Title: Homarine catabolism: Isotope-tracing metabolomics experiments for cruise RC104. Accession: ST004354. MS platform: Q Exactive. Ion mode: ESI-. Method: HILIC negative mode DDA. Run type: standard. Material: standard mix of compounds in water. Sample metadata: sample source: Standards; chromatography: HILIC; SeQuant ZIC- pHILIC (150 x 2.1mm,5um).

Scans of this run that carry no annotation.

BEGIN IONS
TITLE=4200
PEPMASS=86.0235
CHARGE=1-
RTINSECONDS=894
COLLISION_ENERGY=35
60.9671 11
62.9699 15
70.9297 11
86.0236 100
END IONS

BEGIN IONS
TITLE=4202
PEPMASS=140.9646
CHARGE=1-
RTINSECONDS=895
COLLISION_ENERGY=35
63.9613 4
74.9927 100
END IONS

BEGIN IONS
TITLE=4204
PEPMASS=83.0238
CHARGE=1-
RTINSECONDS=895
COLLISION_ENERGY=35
65.0134 1
68.0006 1
83.0239 100
END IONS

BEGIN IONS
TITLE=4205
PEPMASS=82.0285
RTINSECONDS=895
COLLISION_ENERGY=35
60.9047 2
64.0181 8
65.9974 12
66.0086 5
82.0287 100
END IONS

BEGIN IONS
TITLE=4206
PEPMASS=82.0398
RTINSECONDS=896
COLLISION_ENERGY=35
53.9597 3
54.0323 3
64.0181 12
65.9974 12
66.0085 10
74.9353 3
82.0399 100
END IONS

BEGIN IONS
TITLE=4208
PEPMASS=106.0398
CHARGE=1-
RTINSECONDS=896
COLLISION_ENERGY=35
59.9954 1
64.0181 11
65.0133 14
79.0290 1
106.0400 100
END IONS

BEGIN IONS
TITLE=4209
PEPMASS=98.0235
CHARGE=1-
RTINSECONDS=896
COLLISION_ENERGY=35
53.3125 2
53.4620 2
54.3751 3
58.7396 3
68.1897 3
71.1923 3
74.3148 2
74.3301 3
75.5308 3
77.6696 3
81.2041 3
85.4668 3
96.1445 2
98.0236 100
END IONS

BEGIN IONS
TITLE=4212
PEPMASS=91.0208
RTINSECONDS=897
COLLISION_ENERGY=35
50.0024 34
74.9896 100
91.0208 23
END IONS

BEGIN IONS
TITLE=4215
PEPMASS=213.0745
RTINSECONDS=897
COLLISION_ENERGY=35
63.9613 10
64.9691 21
65.9685 2
92.0495 3
93.0528 4
136.0428 2
141.0007 3
142.0043 5
147.1001 7
148.1125 1
149.1157 12
156.0119 2
157.0155 2
213.0783 100
END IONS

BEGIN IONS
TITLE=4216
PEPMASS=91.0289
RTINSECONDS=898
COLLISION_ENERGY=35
50.0024 25
59.9662 8
74.9896 97
75.0295 6
75.0669 5
91.0290 100
END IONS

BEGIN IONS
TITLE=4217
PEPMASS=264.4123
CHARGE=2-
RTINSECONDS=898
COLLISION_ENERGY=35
215.9373 52
216.4379 55
216.9359 41
224.9428 50
225.4432 78
225.9419 54
237.9327 58
238.4330 100
238.9320 41
250.9236 49
251.4228 61
251.9206 47
290.9226 84
308.9324 46
END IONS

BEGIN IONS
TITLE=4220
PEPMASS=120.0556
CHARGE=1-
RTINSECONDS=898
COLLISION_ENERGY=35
61.9871 4
65.0133 3
79.0290 4
79.9562 3
93.0334 2
94.9918 5
105.0324 2
105.1246 2
120.0557 100
END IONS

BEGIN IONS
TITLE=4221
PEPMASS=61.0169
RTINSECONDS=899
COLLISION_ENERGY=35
60.9919 100
END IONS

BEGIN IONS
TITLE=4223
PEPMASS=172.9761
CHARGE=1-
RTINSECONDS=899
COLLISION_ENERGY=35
65.0133 3
67.0290 2
74.9926 51
90.9701 15
91.0289 3
132.0558 6
132.9834 100
133.9843 3
146.0351 4
154.9467 15
154.9589 7
172.9761 93
END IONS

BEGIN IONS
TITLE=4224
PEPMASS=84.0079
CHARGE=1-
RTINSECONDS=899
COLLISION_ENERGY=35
53.9633 86
57.0334 94
59.9934 88
60.9881 100
END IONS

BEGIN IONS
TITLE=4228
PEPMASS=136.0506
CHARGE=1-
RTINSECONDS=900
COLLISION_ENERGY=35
63.9613 21
67.0290 43
75.9933 28
96.0315 45
106.0398 22
108.0554 24
109.0397 44
118.0399 37
133.9843 24
136.0507 100
END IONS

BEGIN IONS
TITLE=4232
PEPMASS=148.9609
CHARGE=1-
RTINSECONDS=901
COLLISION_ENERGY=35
74.9926 55
75.9934 1
148.9610 100
END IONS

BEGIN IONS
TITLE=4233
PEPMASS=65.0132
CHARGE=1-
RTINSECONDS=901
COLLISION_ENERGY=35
64.0056 3
64.9691 1
65.0134 100
END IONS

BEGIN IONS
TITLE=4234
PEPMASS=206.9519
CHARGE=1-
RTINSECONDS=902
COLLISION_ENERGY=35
74.9926 1
126.9041 1
132.9834 7
152.9705 1
188.9414 1
206.9520 100
END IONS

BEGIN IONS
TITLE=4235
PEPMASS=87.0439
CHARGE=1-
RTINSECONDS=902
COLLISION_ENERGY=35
63.0160 3
76.9053 3
87.0440 100
END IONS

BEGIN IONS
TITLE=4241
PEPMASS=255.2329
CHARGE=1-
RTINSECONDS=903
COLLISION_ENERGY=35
74.9926 3
194.9590 1
207.9485 2
215.9435 1
219.1860 2
224.9590 1
228.9330 2
228.9444 1
229.9320 1
229.9433 1
241.9223 3
241.9348 1
250.9395 2
255.2330 100
END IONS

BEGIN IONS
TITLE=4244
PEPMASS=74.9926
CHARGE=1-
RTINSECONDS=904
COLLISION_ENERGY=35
74.9927 100
END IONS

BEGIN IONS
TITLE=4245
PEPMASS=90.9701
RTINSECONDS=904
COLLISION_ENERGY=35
50.0025 1
59.9662 1
74.9896 11
90.9702 100
END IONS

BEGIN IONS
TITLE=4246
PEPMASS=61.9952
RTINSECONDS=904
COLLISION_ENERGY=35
60.9920 1
61.9872 100
61.9952 31
END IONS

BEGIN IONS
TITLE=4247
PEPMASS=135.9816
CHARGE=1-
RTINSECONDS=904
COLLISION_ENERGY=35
63.9612 5
67.0290 4
75.9934 4
76.9903 6
95.0238 4
96.0317 10
106.0396 6
109.0396 5
115.8915 4
118.0400 7
133.9840 7
135.9817 100
END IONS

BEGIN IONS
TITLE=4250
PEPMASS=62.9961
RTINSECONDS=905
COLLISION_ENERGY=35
60.9920 1
62.9962 100
END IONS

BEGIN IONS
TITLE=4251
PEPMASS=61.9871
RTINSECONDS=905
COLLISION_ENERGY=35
61.9872 100
61.9953 31
END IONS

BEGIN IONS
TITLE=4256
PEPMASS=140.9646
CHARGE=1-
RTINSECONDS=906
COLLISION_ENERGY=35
63.9614 4
74.9926 100
140.9649 2
END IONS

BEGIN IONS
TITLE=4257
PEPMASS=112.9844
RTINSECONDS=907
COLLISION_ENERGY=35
68.9946 100
112.9846 3
END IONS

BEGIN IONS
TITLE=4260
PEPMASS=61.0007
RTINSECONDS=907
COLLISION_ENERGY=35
60.9919 100
END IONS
